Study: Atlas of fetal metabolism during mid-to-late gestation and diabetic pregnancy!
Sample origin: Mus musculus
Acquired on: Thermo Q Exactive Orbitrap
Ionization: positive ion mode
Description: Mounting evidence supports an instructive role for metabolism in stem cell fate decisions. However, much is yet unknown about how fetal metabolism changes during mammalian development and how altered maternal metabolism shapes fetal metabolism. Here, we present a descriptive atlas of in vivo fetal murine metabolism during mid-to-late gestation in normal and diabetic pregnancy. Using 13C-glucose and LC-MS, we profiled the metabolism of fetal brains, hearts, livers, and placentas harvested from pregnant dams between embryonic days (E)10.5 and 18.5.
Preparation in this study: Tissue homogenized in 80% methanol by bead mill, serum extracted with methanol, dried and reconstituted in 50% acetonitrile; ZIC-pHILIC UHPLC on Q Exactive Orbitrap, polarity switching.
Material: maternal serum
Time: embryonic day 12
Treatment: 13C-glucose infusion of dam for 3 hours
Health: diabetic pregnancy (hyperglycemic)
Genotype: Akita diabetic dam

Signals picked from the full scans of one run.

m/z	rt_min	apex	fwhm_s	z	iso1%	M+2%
205.1075	26.96	3.5e3	42	-	-	-
212.0723	27.08	9.0e3	28	-	-	-
194.1537	27.20	4.5e3	21	-	-	-
268.1531	27.25	4.3e3	98	-	-	-
410.1823	27.25	4.0e3	35	-	-	-
280.1531	27.25	3.9e3	38	-	-	-
321.9124	27.31	4.1e3	62	-	-	-
129.0907	27.31	3.9e3	45	-	-	-
138.0908	27.31	3.8e3	48	-	-	-
257.2209	27.31	3.7e3	76	-	-	-
468.3871	27.37	4.5e3	129	-	-	-
216.2314	27.42	5.2e3	38	-	-	-
209.0594	27.48	4.1e3	24	-	-	-
380.3352	27.48	3.7e3	28	-	-	-
212.0498	27.54	8.6e3	55	-	-	-
170.0807	27.54	3.9e3	38	-	-	-
233.9813	27.54	3.9e3	24	-	-	-
452.3925	27.54	3.9e3	35	-	-	-
224.1275	27.66	4.2e3	28	-	-	-
